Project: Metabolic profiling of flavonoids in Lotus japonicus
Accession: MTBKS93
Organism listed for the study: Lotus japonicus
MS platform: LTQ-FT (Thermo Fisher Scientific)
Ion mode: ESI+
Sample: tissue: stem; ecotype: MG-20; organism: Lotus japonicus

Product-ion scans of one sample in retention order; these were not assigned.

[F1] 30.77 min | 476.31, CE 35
INTENSE, over 30% | 459.17
MODERATE, 10 to 30% | 460.20

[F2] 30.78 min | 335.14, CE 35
INTENSE, over 30% | 317.08,215.09,201.10,159.12
MODERATE, 10 to 30% | 299.22,243.13,197.02,186.95
FAINT, up to 10% | 318.05,233.03,177.01,169.09,160.20,141.11

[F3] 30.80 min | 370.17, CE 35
INTENSE, over 30% | 352.71,335.03
MODERATE, 10 to 30% | 177.06

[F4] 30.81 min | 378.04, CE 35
INTENSE, over 30% | 309.99
MODERATE, 10 to 30% | 310.99,309.23
FAINT, up to 10% | 308.06

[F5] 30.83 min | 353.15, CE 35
INTENSE, over 30% | 335.06,176.99
MODERATE, 10 to 30% | 159.15

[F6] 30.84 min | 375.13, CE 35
INTENSE, over 30% | 307.93
MODERATE, 10 to 30% | 199.04

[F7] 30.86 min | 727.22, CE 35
INTENSE, over 30% | 594.88,432.95,375.25,287.08
FAINT, up to 10% | 581.08,449.16

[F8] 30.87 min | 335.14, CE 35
INTENSE, over 30% | 317.17,215.05,201.20,159.13
MODERATE, 10 to 30% | 299.11,243.07,197.10,187.11,169.18
FAINT, up to 10% | 233.19,202.14,176.99,160.29,141.06

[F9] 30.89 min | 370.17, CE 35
INTENSE, over 30% | 352.72,335.10
MODERATE, 10 to 30% | 177.03

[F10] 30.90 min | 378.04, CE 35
INTENSE, over 30% | 309.99
MODERATE, 10 to 30% | 310.95,309.27
FAINT, up to 10% | 308.11

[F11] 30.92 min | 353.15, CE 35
INTENSE, over 30% | 335.01,177.02
MODERATE, 10 to 30% | 159.08
FAINT, up to 10% | 317.25

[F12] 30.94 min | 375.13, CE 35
INTENSE, over 30% | 307.93
FAINT, up to 10% | 199.07

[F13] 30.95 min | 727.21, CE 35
INTENSE, over 30% | 594.84,432.98,287.12
MODERATE, 10 to 30% | 375.21

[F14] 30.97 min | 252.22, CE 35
INTENSE, over 30% | 207.03
MODERATE, 10 to 30% | 208.11
FAINT, up to 10% | 210.99

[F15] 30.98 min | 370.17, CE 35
INTENSE, over 30% | 352.72,335.08
MODERATE, 10 to 30% | 176.97

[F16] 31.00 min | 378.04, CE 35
INTENSE, over 30% | 309.99
MODERATE, 10 to 30% | 310.95,309.22
FAINT, up to 10% | 308.04

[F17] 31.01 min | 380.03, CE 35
INTENSE, over 30% | 311.96,310.99
MODERATE, 10 to 30% | 312.90,310.00

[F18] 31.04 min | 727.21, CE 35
INTENSE, over 30% | 594.80,433.00,287.09

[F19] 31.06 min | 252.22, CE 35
INTENSE, over 30% | 207.08
MODERATE, 10 to 30% | 210.94,208.09
FAINT, up to 10% | 175.22

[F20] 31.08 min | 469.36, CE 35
INTENSE, over 30% | 450.21,425.19
MODERATE, 10 to 30% | 452.15,451.11,426.22,424.27,423.08,421.91,235.25
FAINT, up to 10% | 427.09,407.25,383.29,329.17,307.06

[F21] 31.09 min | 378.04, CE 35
INTENSE, over 30% | 309.93
MODERATE, 10 to 30% | 311.04,309.14
FAINT, up to 10% | 307.93

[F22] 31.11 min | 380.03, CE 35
INTENSE, over 30% | 311.92,310.96
MODERATE, 10 to 30% | 312.90,309.97

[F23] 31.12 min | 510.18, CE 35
INTENSE, over 30% | 388.91,371.07,357.08,329.98,209.05
MODERATE, 10 to 30% | 234.98,205.23
FAINT, up to 10% | 390.00,359.01,353.12,341.06,312.18,181.15,167.15

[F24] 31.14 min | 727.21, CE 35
INTENSE, over 30% | 594.85,433.03,287.08

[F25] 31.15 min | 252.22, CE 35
INTENSE, over 30% | 207.16
MODERATE, 10 to 30% | 211.03
FAINT, up to 10% | 208.23,175.13

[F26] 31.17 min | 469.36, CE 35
INTENSE, over 30% | 451.02,450.11,425.15,424.11,422.93
MODERATE, 10 to 30% | 452.17,427.09,426.17,421.84,411.30,307.17,235.24
FAINT, up to 10% | 329.10,297.24

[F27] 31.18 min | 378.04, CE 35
INTENSE, over 30% | 309.91
MODERATE, 10 to 30% | 310.92,309.16
FAINT, up to 10% | 308.11

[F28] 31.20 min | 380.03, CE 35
INTENSE, over 30% | 311.99,311.02
MODERATE, 10 to 30% | 313.05,310.00

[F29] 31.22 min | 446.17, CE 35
INTENSE, over 30% | 410.77,393.13,197.10,163.08
MODERATE, 10 to 30% | 409.78,375.06,131.04
FAINT, up to 10% | 427.97,426.86,285.18,198.14,179.12

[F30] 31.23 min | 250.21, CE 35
INTENSE, over 30% | 172.96
MODERATE, 10 to 30% | 117.12,114.98
FAINT, up to 10% | 230.86,174.95,174.01,100.94

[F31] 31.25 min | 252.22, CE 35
INTENSE, over 30% | 207.02
MODERATE, 10 to 30% | 211.00,208.14

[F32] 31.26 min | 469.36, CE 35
INTENSE, over 30% | 450.20,425.11,424.13
MODERATE, 10 to 30% | 452.11,451.08,426.04,423.03,421.97,307.04,235.29
FAINT, up to 10% | 449.30,432.59,426.90,382.28

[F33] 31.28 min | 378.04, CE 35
INTENSE, over 30% | 309.99
MODERATE, 10 to 30% | 311.01,309.23
FAINT, up to 10% | 308.02

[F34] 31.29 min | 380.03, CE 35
INTENSE, over 30% | 311.93,310.98
MODERATE, 10 to 30% | 312.89,309.98

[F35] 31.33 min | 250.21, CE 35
INTENSE, over 30% | 173.01,115.00
MODERATE, 10 to 30% | 117.04
FAINT, up to 10% | 230.98,175.00,174.05,101.08

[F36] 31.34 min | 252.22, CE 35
INTENSE, over 30% | 207.12
MODERATE, 10 to 30% | 211.00
FAINT, up to 10% | 208.11,175.14

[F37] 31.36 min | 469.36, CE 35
INTENSE, over 30% | 451.18,450.26,449.40,425.15,424.10,423.08,307.15,289.14,235.23
MODERATE, 10 to 30% | 452.17,433.87,426.99,347.14,320.18

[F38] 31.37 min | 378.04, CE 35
INTENSE, over 30% | 309.98
MODERATE, 10 to 30% | 310.99,309.24
FAINT, up to 10% | 307.98

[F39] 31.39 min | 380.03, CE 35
INTENSE, over 30% | 311.96,311.02
MODERATE, 10 to 30% | 312.97,310.01

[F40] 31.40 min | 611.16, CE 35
INTENSE, over 30% | 449.00,448.18,397.27
MODERATE, 10 to 30% | 577.30,450.12,398.25,303.15
FAINT, up to 10% | 436.18,368.21,365.28,236.11,195.18

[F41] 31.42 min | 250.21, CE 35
INTENSE, over 30% | 172.99
MODERATE, 10 to 30% | 117.16,115.06
FAINT, up to 10% | 230.93,174.96,174.01,101.01

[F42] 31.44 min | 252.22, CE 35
INTENSE, over 30% | 207.08
MODERATE, 10 to 30% | 210.98
FAINT, up to 10% | 208.10

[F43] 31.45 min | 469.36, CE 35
INTENSE, over 30% | 451.06,450.16,292.15
MODERATE, 10 to 30% | 452.09,448.75,424.20,307.20,274.14,235.18
FAINT, up to 10% | 432.18,426.98,423.01,389.09,311.15

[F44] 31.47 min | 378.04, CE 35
INTENSE, over 30% | 309.93
MODERATE, 10 to 30% | 310.92,308.99
FAINT, up to 10% | 307.95

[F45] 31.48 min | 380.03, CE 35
INTENSE, over 30% | 311.94,311.00
MODERATE, 10 to 30% | 312.91,309.97

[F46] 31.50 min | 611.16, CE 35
INTENSE, over 30% | 449.07,448.23,397.24,303.17
MODERATE, 10 to 30% | 577.31,450.08,436.15,398.21,368.15,365.24,195.17
FAINT, up to 10% | 578.25,349.12,236.18

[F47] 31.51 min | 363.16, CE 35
INTENSE, over 30% | 345.06
MODERATE, 10 to 30% | 353.22
FAINT, up to 10% | 331.04,317.10,316.08

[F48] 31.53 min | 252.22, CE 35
INTENSE, over 30% | 207.11
MODERATE, 10 to 30% | 211.00,208.08

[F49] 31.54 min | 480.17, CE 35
INTENSE, over 30% | 439.97,437.96,358.98,341.14
MODERATE, 10 to 30% | 439.06,323.20,299.92
FAINT, up to 10% | 455.58,359.98,342.09,291.04,282.08,235.14,193.14

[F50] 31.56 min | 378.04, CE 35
INTENSE, over 30% | 310.01
MODERATE, 10 to 30% | 310.95,309.21
FAINT, up to 10% | 308.03

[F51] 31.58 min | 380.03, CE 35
INTENSE, over 30% | 311.90,310.95
MODERATE, 10 to 30% | 312.92,309.93

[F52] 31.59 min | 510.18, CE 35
INTENSE, over 30% | 388.93,371.08,234.99,209.14
MODERATE, 10 to 30% | 357.13,353.11,330.10,205.15,167.13
FAINT, up to 10% | 390.03,359.15,341.16,312.12,181.10

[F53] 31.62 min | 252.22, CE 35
INTENSE, over 30% | 207.12
MODERATE, 10 to 30% | 211.01,208.14
FAINT, up to 10% | 175.04

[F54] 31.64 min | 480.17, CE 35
INTENSE, over 30% | 440.01,358.95,341.12
MODERATE, 10 to 30% | 437.93,359.98,323.16,300.03,235.04,193.18
FAINT, up to 10% | 457.44,439.21,342.20,327.13,311.18

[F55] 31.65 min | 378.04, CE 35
INTENSE, over 30% | 309.98
MODERATE, 10 to 30% | 311.01,309.26
FAINT, up to 10% | 307.94

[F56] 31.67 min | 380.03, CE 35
INTENSE, over 30% | 311.97,311.02
MODERATE, 10 to 30% | 312.99,310.00

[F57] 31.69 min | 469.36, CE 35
INTENSE, over 30% | 452.08,451.15,450.26,425.19,422.95,395.18,319.19,307.20,235.23
MODERATE, 10 to 30% | 433.20,427.00,424.08,421.95,311.06

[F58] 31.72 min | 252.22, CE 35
INTENSE, over 30% | 207.05
MODERATE, 10 to 30% | 211.01
FAINT, up to 10% | 208.18

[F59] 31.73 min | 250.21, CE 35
INTENSE, over 30% | 173.01,115.00
MODERATE, 10 to 30% | 117.11
FAINT, up to 10% | 230.98,175.10,174.07,101.02

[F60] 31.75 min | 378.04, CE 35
INTENSE, over 30% | 310.00
MODERATE, 10 to 30% | 310.95,309.19

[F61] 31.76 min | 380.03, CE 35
INTENSE, over 30% | 311.97,310.98
MODERATE, 10 to 30% | 312.96,309.99

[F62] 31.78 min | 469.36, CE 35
INTENSE, over 30% | 452.14,395.22
MODERATE, 10 to 30% | 396.82,396.14,307.14,235.20
FAINT, up to 10% | 458.67,453.34,451.13,450.25,433.29,425.18,421.86

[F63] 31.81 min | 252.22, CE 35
INTENSE, over 30% | 207.06
MODERATE, 10 to 30% | 211.11,208.14

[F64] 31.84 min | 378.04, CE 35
INTENSE, over 30% | 309.96
MODERATE, 10 to 30% | 310.94,308.99
FAINT, up to 10% | 308.05

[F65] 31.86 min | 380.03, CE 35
INTENSE, over 30% | 311.90,310.97
MODERATE, 10 to 30% | 313.02,309.93

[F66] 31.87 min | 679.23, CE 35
INTENSE, over 30% | 323.13,311.15
MODERATE, 10 to 30% | 341.09,291.15,279.14,251.11
FAINT, up to 10% | 661.10,659.08,633.21,503.02

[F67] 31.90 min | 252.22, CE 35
INTENSE, over 30% | 207.09
MODERATE, 10 to 30% | 211.02,208.06
FAINT, up to 10% | 175.05

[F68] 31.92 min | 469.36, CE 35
INTENSE, over 30% | 452.10
MODERATE, 10 to 30% | 453.14,451.01,450.22,395.45,235.31
FAINT, up to 10% | 448.98,427.13,424.28,396.77,389.02,386.82,370.30,307.15

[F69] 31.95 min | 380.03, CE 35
INTENSE, over 30% | 311.97,310.98
MODERATE, 10 to 30% | 313.05,309.96

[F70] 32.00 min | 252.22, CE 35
INTENSE, over 30% | 207.08
MODERATE, 10 to 30% | 211.09
FAINT, up to 10% | 208.17

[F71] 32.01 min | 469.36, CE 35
INTENSE, over 30% | 452.11,450.99
MODERATE, 10 to 30% | 453.08,449.98,432.82,423.30,235.25
FAINT, up to 10% | 458.85,427.02,425.20,422.29,387.09,307.28,297.17

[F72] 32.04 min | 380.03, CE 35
INTENSE, over 30% | 311.98,311.00
MODERATE, 10 to 30% | 310.02
FAINT, up to 10% | 312.98

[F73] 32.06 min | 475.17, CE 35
INTENSE, over 30% | 313.16
MODERATE, 10 to 30% | 314.25
FAINT, up to 10% | 227.18,188.13

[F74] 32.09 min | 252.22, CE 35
INTENSE, over 30% | 207.07
MODERATE, 10 to 30% | 211.00
FAINT, up to 10% | 208.15,175.12,172.92

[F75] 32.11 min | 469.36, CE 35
INTENSE, over 30% | 453.16,452.10,451.16,450.35,306.89,235.22
MODERATE, 10 to 30% | 449.12,432.81,426.99,425.11,424.10,380.26,351.84,288.96

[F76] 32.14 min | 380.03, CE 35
INTENSE, over 30% | 311.97,310.98,310.00
MODERATE, 10 to 30% | 313.03

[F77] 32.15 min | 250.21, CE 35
INTENSE, over 30% | 173.00,115.03
MODERATE, 10 to 30% | 174.11,117.04
FAINT, up to 10% | 230.97,175.07,101.06

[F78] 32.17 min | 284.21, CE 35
INTENSE, over 30% | 239.11
FAINT, up to 10% | 240.14

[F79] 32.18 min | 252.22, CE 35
INTENSE, over 30% | 207.09
MODERATE, 10 to 30% | 211.00
FAINT, up to 10% | 208.06,175.00

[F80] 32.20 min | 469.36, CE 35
INTENSE, over 30% | 452.15,451.12,450.33,433.03,425.02,424.03,307.12,235.14
MODERATE, 10 to 30% | 453.20,427.09,423.14,352.99,306.28,289.07

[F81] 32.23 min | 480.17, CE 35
INTENSE, over 30% | 440.01,437.98,358.90,341.13
MODERATE, 10 to 30% | 359.91,323.20,300.03,234.96,193.06
FAINT, up to 10% | 457.52,342.13,327.14,311.12,282.13

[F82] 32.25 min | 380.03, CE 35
INTENSE, over 30% | 311.95,310.94
MODERATE, 10 to 30% | 362.99,313.00,309.93

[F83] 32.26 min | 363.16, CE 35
INTENSE, over 30% | 345.03
FAINT, up to 10% | 331.06

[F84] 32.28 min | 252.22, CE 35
INTENSE, over 30% | 207.10
MODERATE, 10 to 30% | 211.00,208.13
FAINT, up to 10% | 175.12

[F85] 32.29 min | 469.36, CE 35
INTENSE, over 30% | 452.16,451.16,307.03
MODERATE, 10 to 30% | 458.96,450.29,425.09,424.00,394.53,289.17,271.20,235.18
FAINT, up to 10% | 426.96,422.98,352.98

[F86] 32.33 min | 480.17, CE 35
INTENSE, over 30% | 440.01,358.96,341.11
MODERATE, 10 to 30% | 437.93,359.87,323.15,300.00,193.04
FAINT, up to 10% | 439.17,342.12,327.20,311.12,282.03,235.08

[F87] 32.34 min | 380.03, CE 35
INTENSE, over 30% | 311.98,311.00
MODERATE, 10 to 30% | 313.07,310.01
FAINT, up to 10% | 362.99

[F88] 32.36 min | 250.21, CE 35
INTENSE, over 30% | 172.98
MODERATE, 10 to 30% | 116.99,115.00
FAINT, up to 10% | 230.94,175.11,174.04,101.14

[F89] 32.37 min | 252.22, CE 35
INTENSE, over 30% | 207.08
MODERATE, 10 to 30% | 211.05
FAINT, up to 10% | 208.09

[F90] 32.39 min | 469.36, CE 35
INTENSE, over 30% | 455.17,452.18,451.17,450.23,418.98,394.84,380.08,341.00,323.25,307.01,235.34
MODERATE, 10 to 30% | 459.31,434.68,424.12

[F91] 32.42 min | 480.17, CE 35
INTENSE, over 30% | 439.92,358.96,341.15
MODERATE, 10 to 30% | 437.99,360.09,323.11,311.06,300.04,193.07
FAINT, up to 10% | 342.20,291.23,235.00,205.14,187.16
